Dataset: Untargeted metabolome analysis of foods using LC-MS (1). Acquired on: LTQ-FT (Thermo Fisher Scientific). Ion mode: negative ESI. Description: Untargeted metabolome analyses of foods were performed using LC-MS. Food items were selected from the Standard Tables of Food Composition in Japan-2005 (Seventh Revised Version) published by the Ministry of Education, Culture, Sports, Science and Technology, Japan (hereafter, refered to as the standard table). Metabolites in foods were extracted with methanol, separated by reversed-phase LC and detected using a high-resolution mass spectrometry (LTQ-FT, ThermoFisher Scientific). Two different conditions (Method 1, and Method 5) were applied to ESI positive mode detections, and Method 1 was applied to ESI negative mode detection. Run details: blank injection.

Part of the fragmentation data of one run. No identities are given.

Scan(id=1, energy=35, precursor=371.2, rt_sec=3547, ions=[(166.9,2),(173.1,3),(214.9,4),(221.0,3),(277.4,5),(281.1,2),(303.0,4),(307.0,3),(309.2,4),(311.2,3),(313.3,3),(325.2,13),(327.1,5),(335.3,9),(339.6,3),(353.3,100),(355.3,8),(357.2,5)])

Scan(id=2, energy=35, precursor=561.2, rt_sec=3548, ions=[(201.4,6),(269.4,6),(299.3,10),(347.3,12),(404.3,6),(409.2,5),(414.9,11),(446.5,15),(469.0,13),(471.1,7),(476.6,10),(493.2,21),(501.2,7),(514.9,100),(516.0,12),(532.0,8),(542.9,35),(543.8,12)])

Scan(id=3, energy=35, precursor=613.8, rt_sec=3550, ions=[(369.4,16),(454.0,15),(517.6,30),(537.4,21),(541.2,15),(545.5,29),(549.5,51),(556.3,29),(561.3,38),(567.2,50),(569.7,25),(570.9,25),(575.2,29),(578.8,14),(585.1,36),(591.4,70),(596.1,100),(604.3,18)])

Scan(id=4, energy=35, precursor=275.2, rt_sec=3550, ions=[(230.9,6),(257.2,100)])

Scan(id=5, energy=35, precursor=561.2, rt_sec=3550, ions=[(373.4,38),(375.3,28),(397.1,43),(465.5,88),(487.1,28),(497.1,100),(500.0,53),(514.0,39),(514.8,26),(515.4,26),(517.1,64),(524.5,23),(542.6,100),(543.2,27),(544.1,56),(546.9,22),(551.7,44),(559.1,25)])

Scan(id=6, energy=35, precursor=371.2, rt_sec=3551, ions=[(167.1,2),(255.1,2),(259.3,2),(275.1,2),(283.4,2),(297.1,3),(298.9,3),(309.3,5),(325.0,12),(327.2,6),(335.2,6),(336.0,5),(345.3,3),(353.4,100),(355.4,6)])

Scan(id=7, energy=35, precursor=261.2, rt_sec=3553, ions=[(217.1,6),(243.1,100),(245.0,3)])

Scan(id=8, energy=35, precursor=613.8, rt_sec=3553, ions=[(280.2,42),(379.1,47),(451.6,56),(457.4,22),(470.2,45),(499.3,54),(503.1,41),(518.2,56),(521.1,39),(545.2,100),(554.1,19),(566.9,71),(569.1,32),(577.7,20),(581.5,63),(592.0,61),(594.9,40),(596.0,81)])

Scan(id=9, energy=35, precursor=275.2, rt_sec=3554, ions=[(231.0,7),(257.2,100),(259.1,3)])

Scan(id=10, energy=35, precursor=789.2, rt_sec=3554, ions=[(348.2,25),(374.9,28),(589.1,7),(643.4,7),(646.0,27),(742.8,50),(746.1,8),(751.2,22),(769.0,36),(771.2,100),(774.9,16),(788.8,48)])

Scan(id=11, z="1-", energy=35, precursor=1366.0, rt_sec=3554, ions=[(1366.2,100)])

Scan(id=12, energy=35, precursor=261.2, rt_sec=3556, ions=[(217.0,3),(243.1,100),(245.0,3)])

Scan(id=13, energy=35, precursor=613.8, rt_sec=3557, ions=[(282.7,32),(350.1,29),(386.3,23),(514.1,71),(522.3,25),(523.6,20),(526.1,21),(534.1,30),(553.5,38),(557.8,25),(559.9,24),(566.8,95),(568.1,42),(574.7,64),(577.9,92),(582.9,20),(585.9,39),(596.1,100)])

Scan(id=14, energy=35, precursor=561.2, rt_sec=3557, ions=[(347.1,12),(370.1,12),(447.4,31),(451.3,16),(452.9,22),(457.3,23),(471.5,15),(477.3,19),(485.3,28),(501.1,18),(510.5,54),(514.8,91),(517.1,17),(523.0,12),(540.1,15),(543.0,100),(543.9,29),(545.8,44)])

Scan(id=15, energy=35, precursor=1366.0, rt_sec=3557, ions=[(1206.3,100),(1351.1,67)])

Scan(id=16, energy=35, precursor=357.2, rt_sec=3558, ions=[(171.1,3),(185.1,4),(199.1,5),(243.2,5),(261.2,5),(289.1,4),(299.5,4),(307.0,5),(311.1,25),(312.0,6),(313.3,34),(315.6,4),(321.0,3),(323.3,3),(339.2,100),(340.0,13),(341.1,11),(347.8,4)])

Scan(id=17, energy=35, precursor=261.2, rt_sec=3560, ions=[(215.0,3),(243.1,100),(245.2,3)])

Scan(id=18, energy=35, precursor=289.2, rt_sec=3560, ions=[(245.0,3),(271.3,100)])

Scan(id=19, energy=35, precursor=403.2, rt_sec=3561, ions=[(177.2,15),(186.9,17),(231.1,12),(261.2,9),(275.1,10),(289.2,34),(311.1,10),(315.7,16),(339.0,10),(347.0,13),(357.2,100),(359.3,23),(360.2,12),(365.8,17),(367.3,23),(369.1,9),(385.3,98),(386.4,16)])

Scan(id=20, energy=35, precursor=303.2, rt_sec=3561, ions=[(241.2,3),(267.3,13),(269.2,4),(285.2,100)])

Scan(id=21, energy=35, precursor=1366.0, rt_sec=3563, ions=[(411.7,100)])

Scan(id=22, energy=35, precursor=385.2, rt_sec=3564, ions=[(165.2,6),(185.0,4),(189.0,4),(195.2,4),(289.3,7),(295.3,6),(311.1,4),(313.6,5),(325.0,18),(327.3,9),(339.3,16),(341.2,17),(349.2,17),(350.1,26),(351.3,8),(364.8,5),(366.7,17),(367.3,100)])

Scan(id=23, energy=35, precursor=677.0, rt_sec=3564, ions=[(304.2,9),(311.1,6),(358.9,30),(407.4,15),(440.3,23),(445.2,5),(514.3,10),(523.3,8),(588.5,16),(591.0,24),(628.8,12),(630.9,100),(631.7,27),(633.2,7),(654.5,32),(657.2,7),(658.8,25),(674.9,40)])

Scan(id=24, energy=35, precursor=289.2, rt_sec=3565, ions=[(189.0,2),(253.3,3),(271.2,100),(273.2,6)])

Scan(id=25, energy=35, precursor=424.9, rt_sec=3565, ions=[(206.9,8),(264.9,12),(269.9,10),(277.5,7),(285.3,17),(297.4,7),(307.9,11),(322.5,20),(326.8,24),(329.2,10),(335.5,9),(364.1,26),(379.3,14),(380.3,33),(388.2,19),(406.4,100),(407.2,66),(409.3,23)])

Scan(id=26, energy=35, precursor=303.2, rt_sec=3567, ions=[(241.2,3),(267.2,21),(269.1,3),(285.2,100)])

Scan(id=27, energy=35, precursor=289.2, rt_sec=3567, ions=[(245.1,3),(253.2,2),(271.2,100),(273.3,5)])

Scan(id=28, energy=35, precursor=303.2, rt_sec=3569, ions=[(257.0,3),(259.2,3),(267.2,19),(269.2,3),(285.3,100)])

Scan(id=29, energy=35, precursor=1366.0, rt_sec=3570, ions=[(1366.2,100)])

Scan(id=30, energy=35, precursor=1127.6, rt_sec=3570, ions=[(1065.9,79),(1080.7,22),(1108.9,100)])

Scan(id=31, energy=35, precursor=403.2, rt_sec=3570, ions=[(181.0,12),(239.1,14),(247.0,14),(261.4,10),(292.9,25),(303.2,10),(306.9,37),(333.2,15),(343.5,21),(349.3,23),(357.1,70),(359.2,29),(365.1,10),(367.1,49),(371.4,12),(385.3,100),(394.5,34),(403.0,31)])

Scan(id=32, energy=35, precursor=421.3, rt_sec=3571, ions=[(166.8,10),(179.3,16),(286.1,11),(308.8,10),(349.2,16),(361.1,29),(364.2,11),(375.1,65),(377.2,100),(377.8,17),(379.4,43),(386.2,32),(393.0,10),(398.2,19),(403.1,32),(404.3,16),(405.2,29),(411.6,46)])

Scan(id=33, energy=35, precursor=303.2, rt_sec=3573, ions=[(223.2,2),(257.0,2),(267.2,12),(269.2,3),(285.2,100)])

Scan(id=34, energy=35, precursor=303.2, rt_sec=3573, ions=[(267.3,12),(269.2,2),(285.2,100)])

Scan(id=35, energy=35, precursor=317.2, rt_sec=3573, ions=[(257.0,3),(270.9,2),(273.1,2),(281.2,14),(299.3,100)])

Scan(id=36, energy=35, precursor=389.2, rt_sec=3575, ions=[(219.1,3),(227.2,4),(259.1,4),(273.1,5),(275.1,6),(292.9,11),(295.1,5),(321.1,4),(339.2,12),(343.1,16),(345.2,13),(351.1,4),(353.2,40),(354.3,7),(358.0,10),(359.4,11),(371.4,100),(372.2,4)])

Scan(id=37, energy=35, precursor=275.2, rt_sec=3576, ions=[(257.3,100),(259.1,3)])

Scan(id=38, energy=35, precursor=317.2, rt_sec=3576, ions=[(271.0,2),(273.2,5),(281.3,7),(283.2,2),(299.3,100)])

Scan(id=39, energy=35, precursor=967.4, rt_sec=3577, ions=[(407.3,77),(725.0,50),(738.9,24),(780.6,65),(790.2,15),(944.8,62),(946.8,80),(948.6,48),(949.4,17),(950.7,100)])

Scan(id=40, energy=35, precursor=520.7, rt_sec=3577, ions=[(191.0,25),(272.9,12),(282.7,25),(453.3,45),(456.4,28),(459.3,16),(463.3,17),(474.7,100),(475.4,18),(482.2,14),(483.2,12),(484.1,38),(485.3,18),(497.5,37),(501.6,32),(502.5,14),(512.2,33),(520.9,23)])

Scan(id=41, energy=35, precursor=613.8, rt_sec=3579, ions=[(386.1,63),(404.9,18),(436.2,8),(440.4,18),(482.5,76),(497.2,58),(498.9,19),(551.2,20),(567.0,100),(568.1,32),(569.4,77),(577.1,33),(588.8,13),(591.8,70),(595.9,58),(599.1,11)])

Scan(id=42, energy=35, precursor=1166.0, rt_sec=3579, ions=[(604.1,8),(716.0,12),(947.4,35),(1006.1,100),(1056.6,22),(1147.0,12),(1147.9,25)])

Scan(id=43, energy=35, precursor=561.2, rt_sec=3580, ions=[(250.9,14),(315.3,17),(386.1,32),(465.1,30),(473.3,29),(483.7,15),(488.0,13),(498.3,76),(499.6,21),(504.9,11),(515.0,87),(515.9,16),(517.5,66),(525.1,15),(538.0,14),(542.8,100),(543.8,42),(560.9,46)])

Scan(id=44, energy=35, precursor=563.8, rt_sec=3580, ions=[(193.1,17),(202.1,26),(256.5,20),(352.0,24),(403.1,27),(424.7,45),(433.8,18),(468.0,39),(474.2,64),(492.0,24),(509.3,20),(517.4,48),(518.0,47),(519.2,80),(526.3,47),(545.6,100),(553.3,72),(554.4,39)])

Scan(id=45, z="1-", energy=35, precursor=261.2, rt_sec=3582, ions=[(217.0,2),(243.1,100)])

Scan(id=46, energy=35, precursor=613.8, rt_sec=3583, ions=[(196.9,14),(382.1,26),(387.1,13),(432.2,23),(537.3,12),(553.2,21),(555.8,14),(565.7,26),(569.4,24),(577.6,45),(581.9,28),(586.5,25),(590.4,21),(591.1,16),(595.1,22),(595.8,100),(603.0,45),(604.1,24)])

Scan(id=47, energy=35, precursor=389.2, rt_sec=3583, ions=[(213.1,4),(229.4,4),(248.7,4),(259.0,6),(275.0,3),(281.2,8),(289.6,6),(293.0,26),(303.3,8),(329.3,4),(331.0,4),(343.3,33),(345.1,7),(346.8,8),(351.3,6),(353.4,21),(371.1,100),(371.9,16)])

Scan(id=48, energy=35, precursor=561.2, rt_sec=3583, ions=[(311.0,17),(315.0,19),(373.4,14),(417.3,23),(439.5,10),(469.3,7),(487.7,14),(489.1,18),(493.5,20),(496.0,12),(496.8,23),(514.1,25),(515.2,100),(517.6,7),(518.9,8),(525.1,17),(543.1,38),(551.7,24)])

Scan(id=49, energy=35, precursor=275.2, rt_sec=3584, ions=[(231.0,3),(257.2,100),(259.1,3)])

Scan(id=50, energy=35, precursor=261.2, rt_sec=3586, ions=[(243.1,100),(245.2,2)])

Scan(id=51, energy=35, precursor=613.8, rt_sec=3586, ions=[(203.3,25),(215.1,39),(401.2,38),(413.0,20),(427.9,18),(500.5,33),(505.9,60),(537.7,25),(544.9,18),(549.8,20),(551.3,35),(554.4,20),(558.7,55),(568.0,46),(569.6,100),(583.1,45),(596.0,36),(597.1,32)])

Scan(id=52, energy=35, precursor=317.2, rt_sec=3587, ions=[(255.3,4),(273.0,3),(281.2,6),(289.0,3),(299.2,100)])

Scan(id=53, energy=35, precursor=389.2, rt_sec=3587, ions=[(235.3,7),(239.0,6),(246.8,8),(275.1,7),(289.2,18),(293.3,13),(311.3,6),(335.2,11),(343.2,54),(345.1,20),(346.1,11),(351.1,6),(353.3,58),(355.3,7),(361.0,8),(371.3,100),(372.4,10),(379.9,18)])

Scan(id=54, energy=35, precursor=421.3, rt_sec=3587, ions=[(235.0,8),(248.0,12),(275.4,10),(291.5,9),(303.4,7),(313.1,8),(321.4,8),(334.0,7),(335.3,9),(339.5,32),(357.4,67),(375.2,100),(376.1,34),(377.0,7),(377.9,16),(391.0,39),(394.2,6),(403.1,46)])

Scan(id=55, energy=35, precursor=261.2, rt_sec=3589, ions=[(243.1,100)])

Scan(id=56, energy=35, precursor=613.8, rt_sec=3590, ions=[(379.2,23),(385.0,25),(433.2,31),(483.0,18),(490.3,30),(502.0,26),(516.4,23),(545.3,19),(546.2,41),(553.4,24),(567.2,66),(568.1,20),(572.8,36),(574.1,20),(575.5,26),(581.0,23),(595.7,100),(596.7,43)])

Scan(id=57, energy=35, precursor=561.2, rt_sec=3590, ions=[(241.4,8),(287.3,19),(331.5,33),(353.3,15),(387.3,10),(413.3,12),(457.4,18),(488.5,33),(498.4,8),(506.5,9),(514.7,100),(517.7,49),(525.4,20),(528.9,9),(538.6,13),(541.3,31),(542.9,89),(552.8,11)])

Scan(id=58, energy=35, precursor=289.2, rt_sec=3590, ions=[(227.2,3),(245.0,4),(271.3,100),(273.2,2)])

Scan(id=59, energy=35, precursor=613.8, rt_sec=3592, ions=[(331.1,100),(368.1,20),(425.6,48),(456.9,55),(511.5,58),(521.5,35),(538.7,52),(545.1,29),(545.8,53),(548.8,38),(567.0,27),(568.1,41),(569.5,40),(571.9,24),(575.9,93),(589.8,28),(595.9,39),(604.2,69)])

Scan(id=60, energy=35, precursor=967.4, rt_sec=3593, ions=[(524.2,32),(692.5,24),(751.1,67),(785.0,26),(806.2,49),(807.1,23),(862.5,61),(923.4,100),(937.1,70),(940.8,52),(942.0,62),(946.8,43),(949.0,92)])

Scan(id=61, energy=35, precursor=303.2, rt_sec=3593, ions=[(267.2,3),(285.2,100)])

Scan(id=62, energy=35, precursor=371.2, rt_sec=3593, ions=[(111.3,3),(187.0,5),(201.2,4),(227.2,7),(265.0,4),(267.0,4),(281.2,4),(283.2,3),(293.0,5),(303.1,3),(309.3,6),(325.2,6),(327.2,13),(333.3,3),(335.3,5),(349.6,4),(353.3,100),(355.3,4)])

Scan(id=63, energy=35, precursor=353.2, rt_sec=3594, ions=[(239.4,3),(243.0,4),(255.1,4),(257.4,3),(259.2,15),(277.4,5),(291.2,3),(293.0,8),(294.2,5),(307.1,8),(309.3,10),(317.2,14),(318.5,8),(325.2,2),(335.3,100),(336.3,9),(337.2,11),(344.5,6)])

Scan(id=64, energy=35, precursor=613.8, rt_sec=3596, ions=[(365.4,15),(418.1,11),(474.1,29),(481.1,13),(511.5,60),(541.3,8),(544.9,17),(545.7,8),(550.0,26),(551.3,9),(567.0,12),(567.8,80),(568.5,11),(569.6,44),(577.1,15),(586.9,10),(595.5,100),(596.4,26)])

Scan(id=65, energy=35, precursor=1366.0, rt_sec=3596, ions=[(1205.9,18),(1239.1,27),(1339.2,27),(1344.8,100)])

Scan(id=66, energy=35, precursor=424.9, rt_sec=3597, ions=[(226.1,6),(266.0,10),(320.9,21),(329.1,17),(332.8,10),(335.3,9),(339.3,10),(352.9,8),(357.0,100),(378.5,19),(380.1,21),(381.3,33),(388.0,33),(389.1,27),(393.3,14),(405.0,6),(406.9,73),(407.8,90)])

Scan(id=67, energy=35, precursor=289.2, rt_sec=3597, ions=[(227.2,2),(271.2,100),(273.0,2)])

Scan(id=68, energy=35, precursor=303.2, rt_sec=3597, ions=[(285.2,100),(287.3,5)])

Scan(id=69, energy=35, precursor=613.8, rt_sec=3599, ions=[(255.5,14),(267.8,19),(378.4,13),(403.2,14),(423.3,22),(449.0,13),(515.4,13),(517.5,73),(525.2,23),(533.5,18),(538.0,13),(550.3,12),(556.0,26),(568.1,25),(569.3,27),(577.0,19),(595.2,100),(599.6,31)])

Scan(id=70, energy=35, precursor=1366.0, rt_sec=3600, ions=[(1345.9,100)])

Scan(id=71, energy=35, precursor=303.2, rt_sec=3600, ions=[(146.8,2),(241.2,4),(257.1,5),(258.8,2),(259.7,5),(267.4,3),(285.2,100),(287.3,6)])

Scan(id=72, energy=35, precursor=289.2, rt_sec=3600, ions=[(227.3,5),(247.0,3),(271.2,100),(272.2,2),(273.1,3)])

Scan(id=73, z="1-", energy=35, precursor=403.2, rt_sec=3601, ions=[(289.0,28),(307.1,25),(309.2,47),(315.2,26),(319.1,59),(327.9,13),(329.4,14),(340.9,21),(357.0,75),(357.7,25),(359.4,13),(365.2,12),(367.3,54),(376.2,13),(380.8,19),(385.2,100),(387.4,27),(403.2,22)])

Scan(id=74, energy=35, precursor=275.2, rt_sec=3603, ions=[(150.9,2),(257.2,100),(259.0,3)])
